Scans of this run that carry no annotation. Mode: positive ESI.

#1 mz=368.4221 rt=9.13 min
m/z 132.0827 12.9, 133.9697 13.7, 236.1163 15.4, 282.2799 20.4, 321.2063 17.5, 324.3159 17.5, 325.3359 16.2, 353.1839 18.8, 364.9276 7.1, 368.4259 100.0.

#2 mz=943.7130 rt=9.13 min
m/z 208.1081 28.2, 226.9527 100.0, 264.9338 29.8, 294.9442 29.8, 362.9477 39.9, 589.3413 43.1, 600.7609 30.9, 719.4587 48.4, 832.5888 49.5, 943.7189 100.0.

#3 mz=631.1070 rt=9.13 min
m/z 158.9651 34.6, 219.9019 15.0, 226.9539 100.0, 227.9580 12.5, 230.9639 12.5, 257.2559 13.1, 287.9832 13.6, 308.3009 15.0, 355.2929 14.2, 586.9816 15.5.

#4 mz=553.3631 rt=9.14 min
m/z 158.9628 40.4, 216.9234 50.0, 321.8768 43.0, 479.2367 41.2, 518.3593 41.2, 528.6188 47.4, 550.6290 100.0, 551.2677 41.2, 551.3670 50.9, 551.6298 59.7.

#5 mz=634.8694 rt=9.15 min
m/z 158.9654 98.8, 182.9829 20.5, 226.9531 100.0, 265.9664 19.3, 284.2760 19.3, 311.2900 18.9, 311.3238 18.9, 312.3149 19.7, 361.0592 19.7, 633.3129 19.3.

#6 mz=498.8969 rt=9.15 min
m/z 113.0733 29.6, 142.9355 44.4, 156.9478 35.5, 158.9677 100.0, 168.0229 34.8, 226.9529 67.4, 243.1218 31.1, 282.8784 34.1, 369.1672 49.6, 496.3479 34.8.

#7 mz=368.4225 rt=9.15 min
m/z 96.9227 15.9, 124.9309 19.2, 128.0896 15.4, 165.1305 15.4, 203.0482 22.4, 268.1651 20.1, 283.2736 20.6, 324.3259 17.3, 350.1639 16.8, 368.4242 100.0.

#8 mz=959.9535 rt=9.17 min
m/z 158.9636 50.0, 226.9482 100.0, 238.9072 86.5, 280.9001 54.2, 311.2887 51.0, 322.8774 49.0, 402.8469 53.1, 465.2409 60.4, 537.3942 76.0, 566.8887 49.0.

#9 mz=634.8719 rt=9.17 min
m/z 152.1625 33.8, 158.9624 66.9, 159.8107 42.3, 226.9508 100.0, 271.9132 32.4, 308.8879 33.8, 311.2887 33.8, 314.0619 31.7, 546.8998 46.5, 632.1815 32.4.

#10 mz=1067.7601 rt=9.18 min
m/z 145.9639 24.2, 226.9467 39.2, 242.9263 24.2, 537.3957 74.2, 538.3869 38.7, 551.2464 32.0, 552.4177 23.2, 553.3659 100.0, 554.3684 42.8, 555.3632 37.1.

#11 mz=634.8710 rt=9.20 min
m/z 111.0402 67.4, 158.9697 44.6, 226.9527 100.0, 271.0539 47.8, 288.8411 47.8, 537.3948 57.6, 540.3795 50.0, 566.1588 45.7, 618.8458 47.8, 631.4407 50.0.

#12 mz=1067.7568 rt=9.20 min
m/z 226.9504 39.9, 310.8883 24.5, 357.8930 24.5, 537.3964 88.5, 538.3832 32.2, 541.4442 24.0, 551.4097 31.7, 553.3698 100.0, 554.3737 74.5, 555.3661 30.3.

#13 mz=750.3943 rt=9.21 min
m/z 416.0924 11.8, 669.3992 12.3, 693.3429 32.4, 695.3412 20.3, 696.3582 16.7, 709.3801 100.0, 710.3774 56.7, 711.3780 54.0, 712.3793 26.6, 748.5311 12.5.

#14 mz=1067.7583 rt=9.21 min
m/z 158.9619 28.3, 442.8749 32.7, 537.3860 77.3, 538.3970 47.2, 553.3688 100.0, 554.3701 38.4, 555.3748 44.7, 597.7631 29.6, 657.7508 30.2, 664.5316 34.6.

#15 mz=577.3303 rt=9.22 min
m/z 158.9638 58.7, 186.9506 38.1, 215.9438 45.4, 240.9564 42.3, 243.9571 39.2, 282.2826 42.3, 292.8361 39.2, 350.8455 38.1, 411.1703 43.3, 575.3843 100.0.

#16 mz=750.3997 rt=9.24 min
m/z 158.9689 18.1, 235.0680 18.8, 537.4037 20.7, 653.3178 19.7, 655.3173 22.7, 693.3539 25.6, 709.3824 100.0, 710.3700 28.1, 711.3741 39.8, 712.3882 33.3.

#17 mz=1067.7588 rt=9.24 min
m/z 226.9525 30.1, 264.9221 17.8, 476.1697 18.1, 537.3953 22.7, 539.3973 16.2, 551.4072 21.4, 553.3676 100.0, 554.3695 72.5, 555.3643 20.7, 662.8655 14.2.

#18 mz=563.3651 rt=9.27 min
m/z 184.0450 70.2, 203.0282 75.4, 226.9460 71.9, 282.2883 77.2, 409.4367 68.4, 482.5053 100.0, 485.4345 79.0, 522.7499 56.1, 561.2206 70.2, 561.3765 64.9.

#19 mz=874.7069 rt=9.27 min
m/z 129.9932 40.4, 158.9638 35.1, 288.1514 46.5, 365.2006 43.8, 366.1330 36.8, 395.2172 36.8, 403.2622 35.1, 439.2134 35.1, 537.3984 100.0, 538.3857 36.8.

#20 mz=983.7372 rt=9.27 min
m/z 242.9354 36.6, 286.8959 37.5, 354.2012 45.5, 378.8317 44.7, 444.1785 39.3, 471.1138 37.5, 510.9000 38.4, 537.3909 100.0, 538.3982 95.6, 595.5170 42.8.

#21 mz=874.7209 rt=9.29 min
m/z 361.2364 24.6, 518.6984 30.2, 537.3112 25.1, 537.3983 100.0, 538.3714 42.6, 538.4095 39.0, 583.7006 27.7, 589.6687 22.6, 784.3767 28.7, 786.6414 24.1.

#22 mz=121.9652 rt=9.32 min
m/z 106.0652 70.3, 107.0559 36.7, 107.0746 100.0.

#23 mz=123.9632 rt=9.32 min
m/z 106.0636 100.0.

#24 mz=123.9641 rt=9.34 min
m/z 101.6341 38.9, 106.0657 33.7, 107.0735 100.0, 121.0943 46.3.

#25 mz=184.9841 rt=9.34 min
m/z 96.9167 35.1, 98.9594 100.0, 113.9660 37.4, 117.9610 32.1, 126.9687 52.7, 149.8657 33.6, 156.0736 38.9, 158.9547 35.1, 161.9766 36.6, 182.0846 38.2.

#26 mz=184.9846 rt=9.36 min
m/z 98.9617 100.0, 100.9530 19.8, 101.9519 25.8, 113.9660 18.4, 116.9686 49.8, 117.9792 20.3, 126.9512 22.1, 128.9649 23.5, 129.9568 19.4, 131.9588 22.6.

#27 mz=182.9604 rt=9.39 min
m/z 97.9728 29.4, 98.9620 100.0, 101.9454 46.8, 115.9613 34.1, 116.9723 88.9, 125.9674 43.7, 126.9693 62.7, 155.9990 41.3, 158.0916 33.3, 176.0549 30.2.

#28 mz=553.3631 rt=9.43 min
m/z 117.9589 100.0, 215.9000 68.0, 337.8787 51.5, 411.7479 45.6, 413.8101 47.6, 414.7784 54.3, 432.3417 45.6, 453.8153 47.6, 455.8145 51.5, 482.4750 51.5.

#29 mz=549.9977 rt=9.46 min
m/z 117.9640 70.7, 220.8322 93.1, 309.1678 72.4, 344.2966 87.9, 347.8288 74.1, 388.3117 75.9, 401.1947 100.0, 409.4168 100.0, 441.4607 89.6, 450.2946 74.1.

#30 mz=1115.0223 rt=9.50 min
m/z 121.0747 9.3, 145.1114 8.3, 166.8870 7.7, 178.0186 8.0, 192.0187 17.7, 194.0354 100.0, 195.0388 11.3, 196.0332 35.7, 204.0335 14.7, 894.8435 9.7.

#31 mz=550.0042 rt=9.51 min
m/z 113.9682 29.7, 115.9570 100.0, 199.9574 29.7, 337.9592 29.7, 348.3895 32.0, 351.1887 36.0, 357.3360 28.6, 366.0075 40.6, 389.8781 32.6, 510.0054 29.2.

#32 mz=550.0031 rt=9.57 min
m/z 115.9605 100.0, 133.9671 65.9, 167.9351 41.5, 184.9480 72.4, 295.2900 44.7, 370.9089 53.7, 393.8572 40.6, 434.1767 48.8, 437.7589 47.1, 442.9881 44.7.

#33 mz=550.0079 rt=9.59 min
m/z 115.0223 41.3, 115.9575 100.0, 133.9728 34.3, 248.9249 39.2, 318.9373 44.8, 321.9371 39.2, 325.8773 36.4, 454.9313 43.4, 469.2285 35.7, 483.2705 35.0.

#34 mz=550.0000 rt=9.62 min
m/z 115.9613 100.0, 133.9702 78.3, 222.9487 68.1, 320.9257 73.9, 330.2463 71.0, 330.9738 72.5, 418.2059 71.0, 419.7989 81.2, 443.0421 92.8, 453.3484 76.8.

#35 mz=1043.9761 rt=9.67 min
m/z 124.9954 100.0, 126.0009 37.7, 133.9740 41.8, 134.8554 38.8, 138.9986 45.9, 151.0009 38.8, 590.7330 49.0, 744.6483 39.8, 795.2958 36.7, 795.6944 37.7.

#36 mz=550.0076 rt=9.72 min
m/z 115.9606 100.0, 167.9376 36.1, 175.9889 36.1, 232.9318 49.2, 367.3336 42.6, 395.4466 45.1, 396.7974 36.1, 404.7423 36.9, 421.8406 33.6, 506.7381 33.6.

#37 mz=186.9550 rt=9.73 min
m/z 113.9660 57.1, 114.9562 48.3, 115.9464 51.7, 116.9735 51.7, 118.9423 57.1, 118.9705 100.0, 150.9617 53.9, 157.8566 49.4, 164.9054 43.9, 180.9236 53.9.

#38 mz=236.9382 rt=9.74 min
m/z 113.9618 75.5, 116.9300 50.0, 150.9617 47.9, 163.9152 45.9, 165.8960 45.9, 168.0047 53.1, 170.9351 47.9, 183.9147 100.0, 184.9697 45.9, 194.9040 50.0.

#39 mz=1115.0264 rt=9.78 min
m/z 181.1297 11.2, 194.0344 100.0, 196.0364 22.2, 197.0353 19.9, 221.9989 13.1, 815.9653 8.9, 824.7784 8.6, 897.2914 10.5, 943.9744 9.3, 1110.9908 8.9.

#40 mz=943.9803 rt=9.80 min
m/z 577.8300 39.4, 701.6692 38.5, 739.2755 31.7, 748.3022 32.7, 756.5732 43.3, 780.1909 33.6, 791.5394 31.7, 830.4985 51.0, 922.0103 50.0, 943.9918 100.0.

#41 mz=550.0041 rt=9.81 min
m/z 115.9600 100.0, 203.0452 36.7, 221.8743 37.5, 356.7566 38.3, 362.3610 39.2, 372.4590 37.5, 388.9784 40.0, 412.3373 46.7, 431.9524 46.7, 536.7396 38.3.

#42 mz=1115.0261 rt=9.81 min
m/z 174.0089 21.7, 191.0965 17.9, 193.0190 20.8, 194.0352 100.0, 196.0328 49.8, 197.0353 17.4, 685.5876 15.5, 762.8051 16.9, 819.4257 15.9, 873.6554 21.3.

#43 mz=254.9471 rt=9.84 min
m/z 95.9317 47.4, 105.0698 62.1, 110.9772 65.3, 160.9104 47.4, 167.9144 55.8, 181.9154 49.5, 186.9346 52.6, 193.9139 52.6, 198.9341 100.0, 223.1124 45.3.

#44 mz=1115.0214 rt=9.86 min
m/z 134.8253 11.3, 142.8734 11.5, 150.9924 9.9, 153.8487 9.7, 167.8602 7.7, 169.0329 9.7, 194.0350 100.0, 195.0928 10.6, 196.0349 31.5, 1025.5447 8.1.

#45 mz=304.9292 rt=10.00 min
m/z 154.0191 22.5, 160.8589 42.0, 195.1930 22.5, 209.8800 21.7, 225.8887 34.1, 229.8787 22.5, 237.8706 25.4, 263.9098 100.0, 265.8979 34.1, 282.8380 41.3.

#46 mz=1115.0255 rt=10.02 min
m/z 100.0919 21.7, 177.0023 17.2, 194.0330 100.0, 195.0330 15.7, 195.0935 25.8, 196.0322 18.2, 213.9979 19.7, 811.0350 16.2, 890.5933 16.2, 921.9702 18.7.

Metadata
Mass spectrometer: maXis
Study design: Spectral library of NIH Natural Product Library compounds, each acquired as a single pure compound at 10 µM in methanol by LC-MS/MS. There is no biological comparison; the runs serve as reference spectra.
Run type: standard
Method: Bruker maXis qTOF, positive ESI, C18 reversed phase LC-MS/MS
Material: natural product library compound MLS000863647
Dataset: NIH Natural Products Library
